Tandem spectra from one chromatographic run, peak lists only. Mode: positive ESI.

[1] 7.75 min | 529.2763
130.156 55
143.017 100
157.133 67
172.113 56
179.083 56
181.070 51
185.888 44
192.996 45
207.066 57
208.067 51
211.024 44
225.082 83
361.161 45
374.301 55
405.835 49
517.505 48
526.545 60
526.846 45

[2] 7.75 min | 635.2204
103.970 45
161.097 37
187.070 39
190.158 50
216.137 37
224.101 36
233.086 39
251.093 100
269.105 37
272.134 48
293.183 46
337.233 40
342.211 50
404.209 39
573.398 39
575.356 82
577.365 45
633.406 61

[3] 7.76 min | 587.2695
184.890 95
224.083 78
227.192 78
232.065 76
301.291 60
303.215 73
312.380 100
326.210 58
371.154 67
400.253 65
504.879 78
518.442 84
519.281 82
541.200 96
541.391 76
564.966 75
584.368 78
584.485 60

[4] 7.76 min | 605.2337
155.064 36
161.099 43
162.908 34
182.995 40
311.024 35
315.176 39
346.784 41
415.023 38
424.795 35
463.996 40
537.395 100
538.388 70
562.462 38
568.719 50
582.701 38
602.393 49
603.419 49
603.723 51

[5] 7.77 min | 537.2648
117.901 49
158.989 48
178.796 48
184.886 70
208.117 61
253.269 67
258.135 57
283.284 60
284.172 47
307.109 48
311.126 47
330.701 52
369.207 100
370.199 53
386.309 55
447.836 57
480.256 61
504.324 49

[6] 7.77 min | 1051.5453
537.393 100
538.397 37
539.395 14

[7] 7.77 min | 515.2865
105.000 14
115.019 90
117.018 13
128.013 17
143.015 100
144.019 16
145.015 19
158.964 26
172.118 53
201.868 16
281.044 14
296.245 15
373.216 20
391.179 15
468.344 15
473.096 19
482.845 14
504.570 23

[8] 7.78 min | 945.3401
123.938 7
187.876 7
226.950 10
227.079 15
276.919 6
342.770 6
366.975 6
429.257 8
431.164 15
432.160 7
435.149 8
469.918 7
475.270 7
525.791 6
537.393 100
538.399 44
539.388 6
861.508 7

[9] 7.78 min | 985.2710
116.053 23
118.049 7
128.142 8
172.043 7
172.115 53
173.114 14
174.107 12
226.957 12
268.022 22
277.091 7
286.033 11
288.032 13
471.104 100
472.106 45
473.103 74
474.101 19
475.095 7
537.396 8

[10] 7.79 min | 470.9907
99.957 6
107.847 6
116.026 6
116.052 79
117.055 14
128.141 5
128.159 5
132.148 5
159.831 6
172.114 100
172.141 5
173.123 9
185.102 6
200.956 6
208.077 8
234.025 5
286.036 9
428.219 5

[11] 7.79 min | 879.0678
116.053 24
118.049 3
128.143 5
172.115 53
173.117 7
208.073 2
268.021 3
270.013 2
286.033 5
288.031 3
471.104 100
472.107 28
473.101 55
474.104 12
475.095 9
537.398 3

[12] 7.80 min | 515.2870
111.116 12
115.022 20
116.024 15
137.934 11
143.016 100
145.021 11
153.090 12
158.959 12
161.023 14
162.030 16
172.117 20
179.043 12
182.088 12
195.094 11
226.949 12
308.810 21
356.295 12
434.178 12

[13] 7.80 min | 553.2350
126.001 47
133.066 43
134.073 41
139.073 67
180.075 35
185.082 100
193.048 42
225.073 33
226.068 31
250.884 35
268.114 47
275.193 31
298.338 39
299.973 35
379.207 55
550.619 79
551.353 55
551.627 72

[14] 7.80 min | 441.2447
184.888 60
213.012 60
232.891 56
243.270 31
327.225 75
360.356 100
371.162 87
374.159 33
386.912 42
392.317 71
395.287 77
436.358 44
438.218 75
438.297 96

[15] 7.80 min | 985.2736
116.052 11
128.143 4
160.965 5
172.115 51
203.222 5
208.080 4
269.043 4
271.029 5
286.036 5
288.043 5
366.366 4
424.229 5
471.104 100
472.110 30
473.101 40
474.106 18
475.098 8
537.391 7

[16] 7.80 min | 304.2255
206.124 29
212.236 100
214.237 23
247.103 29

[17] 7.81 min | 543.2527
136.110 66
152.994 59
156.059 60
181.073 70
184.890 62
190.985 74
197.009 74
197.081 70
214.103 67
229.824 79
248.977 58
259.105 60
294.955 60
378.185 62
398.054 66
432.230 100
507.808 79
541.407 78

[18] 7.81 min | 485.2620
107.965 56
122.095 100
137.015 98
149.093 66
184.885 64
234.973 78
242.175 100
310.161 80
351.230 60
356.295 26
365.205 64
368.372 38
390.841 34
460.377 60
460.419 38
461.723 26
466.495 56
482.356 70

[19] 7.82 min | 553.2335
113.055 51
123.025 47
133.971 51
139.096 45
149.069 59
152.043 44
155.071 52
155.143 50
162.061 47
181.046 44
227.123 48
491.345 48
550.360 55
550.627 100
550.733 47
551.357 69
551.403 52
551.631 76

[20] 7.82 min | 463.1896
128.953 25
129.866 31
133.980 27
138.998 39
154.960 26
163.119 29
176.948 33
218.996 28
233.012 30
259.096 35
293.143 30
305.733 32
333.021 27
341.298 24
351.182 100
352.077 27
410.168 24
423.282 29

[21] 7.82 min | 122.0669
95.910 19
103.956 16
106.064 100
106.855 30
107.072 62
108.068 20
116.042 8

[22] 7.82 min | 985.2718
116.053 28
172.115 50
173.118 9
173.849 5
197.976 6
226.947 9
268.021 9
284.018 8
286.025 6
289.044 5
352.197 6
471.105 100
472.106 22
473.102 41
474.101 9
475.095 13
537.257 6
546.337 8

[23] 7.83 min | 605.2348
158.957 13
162.040 16
163.109 15
182.977 14
251.073 20
265.964 17
268.841 13
283.260 14
370.215 15
424.774 13
470.406 15
525.235 16
537.393 100
538.389 31
538.448 13
539.406 14
541.408 18
603.447 16

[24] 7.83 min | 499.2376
157.125 100
158.963 54
172.113 82
177.057 95
195.069 91
250.175 87
259.163 77
284.806 55
356.242 63
363.097 80
366.731 73
423.397 52
433.386 46
472.376 59
493.787 39
497.321 66

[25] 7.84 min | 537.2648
133.037 29
133.983 29
150.093 31
211.910 29
225.802 28
300.287 31
315.151 31
349.130 32
369.204 100
370.217 38
370.240 35
426.182 30
437.352 38
444.863 31
448.527 35
480.349 29
513.289 29
537.267 30

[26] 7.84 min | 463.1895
103.984 40
109.097 38
141.051 40
156.956 38
159.067 39
207.879 53
220.980 35
227.021 32
236.969 38
245.232 46
325.333 49
351.180 100
352.191 45
353.210 38
376.314 34
407.227 33
417.988 34
456.716 32

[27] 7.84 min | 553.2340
137.059 32
139.075 34
141.186 35
165.051 34
167.070 36
180.163 38
183.066 36
184.066 56
226.080 41
239.063 30
247.247 38
251.133 32
262.151 35
299.053 31
299.347 41
490.324 44
550.630 100
551.629 33

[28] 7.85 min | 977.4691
107.967 5
143.928 5
226.953 5
277.177 5
351.180 8
353.204 5
356.862 5
459.323 5
461.312 6
463.228 5
463.300 100
464.304 32
465.315 19
466.314 11
467.230 5
537.387 26
538.399 9
582.859 6

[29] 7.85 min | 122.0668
106.063 100
107.072 75
108.072 22

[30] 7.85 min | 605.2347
165.981 15
180.006 15
180.038 15
183.095 13
194.997 14
208.031 15
208.976 16
211.988 16
231.244 15
369.186 18
463.268 15
537.390 100
538.396 68
539.391 27
579.343 15
603.307 16
603.359 15
603.406 25

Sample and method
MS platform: maXis
Method: Bruker maXis qTOF, C18, positive ESI, data-dependent MS/MS
Extract: methanol
Material: BREVICARINE
Run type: standard
Study: Pretwick Phytochemical Library (NIH)
Accession: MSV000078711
